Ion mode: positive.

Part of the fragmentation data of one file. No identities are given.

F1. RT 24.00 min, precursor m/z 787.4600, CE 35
m/z 701.3035 100, 701.3364 99.

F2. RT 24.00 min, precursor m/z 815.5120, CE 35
m/z 756.8979 100, 797.5669 91.

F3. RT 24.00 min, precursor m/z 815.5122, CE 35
m/z 815.4490 100.

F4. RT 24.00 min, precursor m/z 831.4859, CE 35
m/z 745.3167 100.

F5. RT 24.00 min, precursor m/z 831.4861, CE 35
m/z 787.5094 100.

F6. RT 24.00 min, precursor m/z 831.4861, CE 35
m/z 745.3214 100.

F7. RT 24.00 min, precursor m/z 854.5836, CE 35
m/z 291.2319 7, 292.2352 6, 336.2613 4, 713.4207 4, 839.5628 100, 840.5655 50.

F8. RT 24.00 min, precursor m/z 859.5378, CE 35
m/z 773.3323 100.

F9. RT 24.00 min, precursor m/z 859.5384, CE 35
m/z 859.4698 100.

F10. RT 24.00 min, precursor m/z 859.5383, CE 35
m/z 773.3996 100.

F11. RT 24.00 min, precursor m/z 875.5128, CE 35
m/z 789.3927 100.

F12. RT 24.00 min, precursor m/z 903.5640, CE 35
m/z 621.4419 100.

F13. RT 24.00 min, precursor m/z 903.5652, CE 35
m/z 903.5317 100.

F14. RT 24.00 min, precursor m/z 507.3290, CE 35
m/z 155.0704 24, 171.0659 30, 183.1027 8, 199.0865 5, 199.0983 15, 215.0938 9, 227.1308 10, 243.1104 32, 243.1263 64, 259.1044 11, 259.1219 22, 287.1342 13, 287.1547 25, 381.1703 6, 382.1740 4, 382.2050 10, 421.1988 45, 421.2350 100, 422.2046 8, 422.2415 13, 435.2131 18, 435.2515 30, 436.2576 4, 463.2280 8, 463.2702 10.

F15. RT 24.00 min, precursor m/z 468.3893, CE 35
m/z 283.1505 4, 283.1830 100, 284.1662 4, 284.1865 9, 451.3397 39, 451.3798 61, 452.3433 4, 452.3838 6.

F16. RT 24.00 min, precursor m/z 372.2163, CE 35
m/z 133.0860 6, 196.0856 5, 218.0986 6, 227.1041 4, 233.0696 6, 240.1117 7, 249.1171 13, 262.1249 12, 277.0959 7, 321.1220 8, 327.2014 5, 328.1884 5, 350.2031 100, 350.7047 36, 351.2060 7, 356.0704 4, 365.1483 9.

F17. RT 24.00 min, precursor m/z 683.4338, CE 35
m/z 243.1105 11, 243.1263 26, 271.1402 14, 271.1590 27, 287.1342 15, 287.1546 29, 315.1871 16, 331.1577 22, 331.1830 41, 347.1787 11, 375.2117 13, 391.1751 11, 391.2074 18, 419.2041 29, 419.2405 70, 435.1981 22, 435.2361 35, 463.2276 17, 463.2696 27, 557.2622 41, 557.3172 51, 597.2897 100, 597.3514 77, 611.3048 26, 611.3686 46.

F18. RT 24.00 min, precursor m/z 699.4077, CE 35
m/z 435.2150 14, 613.2623 72, 613.3272 100, 614.3319 7, 655.4056 7, 681.4507 13.

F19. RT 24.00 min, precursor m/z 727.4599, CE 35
m/z 271.1588 15, 287.1545 26, 375.1814 18, 375.2117 31, 463.2272 27, 463.2693 67, 479.2208 18, 479.2651 27, 507.2986 16, 601.2844 28, 601.3471 41, 641.3127 25, 641.3808 100, 655.3270 19, 655.3975 25.

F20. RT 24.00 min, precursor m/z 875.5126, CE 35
m/z 595.4960 52, 789.3523 60, 789.4445 100.

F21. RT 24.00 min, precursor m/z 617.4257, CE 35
m/z 209.1219 36, 221.1435 36, 235.1386 58, 255.1657 41, 265.1716 38, 273.2288 44, 279.1669 47, 289.2610 40, 291.2194 40, 292.2436 63, 299.1724 37, 299.1940 69, 309.2000 41, 317.2334 35, 317.2573 65, 335.2687 100, 336.2722 44, 359.2185 41, 403.2131 40, 403.2472 66, 447.2360 37, 447.2762 79, 485.3668 37, 492.2623 44, 492.3087 68, 529.3445 56, 529.3959 60, 574.4284 45.

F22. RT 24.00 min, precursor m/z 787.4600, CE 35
m/z 435.2138 4, 523.2233 10, 523.2727 21, 701.3070 73, 701.3858 100, 743.4636 11.

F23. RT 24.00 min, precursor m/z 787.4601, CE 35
m/z 701.3366 100.

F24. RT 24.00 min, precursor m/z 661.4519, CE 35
m/z 235.1386 54, 255.1656 45, 265.1716 38, 273.2286 41, 279.1669 38, 289.2609 35, 291.2193 38, 292.2227 31, 292.2435 61, 299.1940 52, 309.1999 52, 317.2333 30, 317.2572 56, 336.2722 31, 343.2224 35, 353.2284 36, 447.2759 36, 491.2589 32, 491.3047 48, 529.3957 41, 536.2847 31, 536.3375 46, 573.3674 44, 573.4248 100, 574.4284 35, 617.4541 38, 618.3930 30, 618.4583 46.

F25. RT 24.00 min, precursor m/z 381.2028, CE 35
m/z 161.0458 6, 183.0587 6, 195.1227 28, 205.0718 6, 227.0851 6, 247.2055 6, 261.1311 8, 291.2319 9, 295.0681 5, 300.1593 6, 301.1624 14, 318.1323 34, 319.1298 8, 338.6518 14, 339.0947 5, 339.1537 4, 339.1828 6, 339.6501 5, 341.0173 5, 345.6594 14, 346.1609 5, 346.6578 6, 352.6678 9, 359.0284 15, 363.3103 100, 364.3140 36.

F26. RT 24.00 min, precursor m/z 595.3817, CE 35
m/z 199.0940 7, 227.2005 4, 243.1202 12, 244.1237 7, 271.1515 8, 272.1555 6, 287.1466 7, 288.1496 5, 315.1779 4, 331.1727 19, 332.1760 17, 347.1677 7, 348.1714 5, 375.1990 4, 376.2021 7, 469.2406 16, 470.2439 45, 471.2464 12, 509.2719 23, 510.2753 100, 511.2784 33, 524.2913 11, 525.2962 5.

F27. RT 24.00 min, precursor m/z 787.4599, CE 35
m/z 523.2724 21, 701.3068 71, 701.3860 100.

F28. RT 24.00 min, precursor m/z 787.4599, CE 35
m/z 786.5433 2, 786.6158 1, 787.4114 100.

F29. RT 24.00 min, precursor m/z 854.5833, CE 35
m/z 291.2192 9, 291.2399 17, 335.2427 4, 335.2684 8, 711.3719 5, 711.4514 7, 793.5734 5, 837.6026 100, 837.6807 5, 838.5045 13, 838.6061 18.

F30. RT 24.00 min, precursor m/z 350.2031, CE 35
m/z 183.0778 4, 196.0856 9, 205.0909 5, 218.0984 7, 224.1281 12, 227.1040 17, 233.0697 8, 240.1117 15, 277.0959 9, 306.1770 5, 321.1220 11, 328.1900 100, 328.6917 32, 329.1929 6.

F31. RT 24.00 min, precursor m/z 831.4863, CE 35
m/z 831.4328 100.

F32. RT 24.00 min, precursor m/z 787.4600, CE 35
m/z 701.3113 100.

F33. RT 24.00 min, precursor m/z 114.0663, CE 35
m/z 86.0148 100.

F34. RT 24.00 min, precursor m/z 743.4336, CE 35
m/z 742.4481 1, 743.3881 100.

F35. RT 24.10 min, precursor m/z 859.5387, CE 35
m/z 859.4855 100.

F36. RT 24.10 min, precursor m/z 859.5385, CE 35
m/z 859.5280 100.

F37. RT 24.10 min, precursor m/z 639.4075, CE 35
m/z 287.1088 24, 513.1836 48, 553.2158 16, 553.2296 100, 554.2285 21.

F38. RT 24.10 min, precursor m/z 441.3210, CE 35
m/z 121.0664 12, 133.0878 12, 165.0939 49, 177.1155 8, 209.1092 7, 209.1219 42, 227.1188 7, 227.1331 16, 247.2119 7, 271.1428 10, 271.1614 5, 291.2193 22, 291.2403 16, 292.2437 5, 316.1930 100, 335.2429 13, 335.2686 22, 397.2758 19, 397.3090 32.

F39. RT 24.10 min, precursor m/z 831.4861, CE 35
m/z 830.4590 1, 831.4532 100.

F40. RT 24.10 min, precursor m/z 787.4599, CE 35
m/z 786.4630 1, 786.5620 1, 787.4170 100.

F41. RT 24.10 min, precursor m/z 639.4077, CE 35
m/z 199.0983 21, 215.0938 11, 227.1307 11, 243.1105 12, 243.1263 28, 257.1425 11, 271.1402 20, 271.1590 41, 287.1342 30, 287.1547 60, 303.1503 12, 315.1873 16, 331.1579 9, 331.1831 18, 347.1517 10, 347.1787 18, 375.1812 48, 375.2118 72, 391.1751 22, 391.2074 36, 419.2042 21, 419.2406 35, 513.2391 58, 513.2885 99, 553.2672 100, 567.2824 36, 567.3389 54, 621.4665 9.

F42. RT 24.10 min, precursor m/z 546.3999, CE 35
m/z 529.2896 100, 530.2428 18.

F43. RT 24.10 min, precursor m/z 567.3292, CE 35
m/z 215.0725 4, 233.0747 4, 303.1293 20, 441.1686 6, 452.2244 6, 452.2645 29, 470.2339 69, 470.2765 100, 480.2476 13, 481.1938 34, 481.2399 47, 482.2031 5, 482.2443 4, 488.2427 40, 488.2880 55, 496.2619 13, 510.2758 4, 522.3342 21, 523.2661 23, 523.3179 21, 549.3099 38, 549.3640 57, 550.1844 33, 550.2388 43, 567.3211 59.

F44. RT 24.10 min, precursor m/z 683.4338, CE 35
m/z 597.2622 55, 597.2971 100.

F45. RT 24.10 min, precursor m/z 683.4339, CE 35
m/z 597.2614 100, 611.3677 13.

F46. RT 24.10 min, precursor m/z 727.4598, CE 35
m/z 463.1829 14, 641.2960 100.

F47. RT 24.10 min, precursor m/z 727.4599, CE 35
m/z 463.1646 68, 641.2906 100, 641.3570 87.

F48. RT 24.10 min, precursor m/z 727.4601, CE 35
m/z 641.3221 100, 641.3746 69.

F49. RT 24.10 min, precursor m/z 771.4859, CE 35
m/z 685.3362 100.

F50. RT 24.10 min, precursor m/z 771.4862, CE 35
m/z 685.2429 100, 685.2883 81.

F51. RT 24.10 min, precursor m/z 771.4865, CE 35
m/z 685.3140 100.
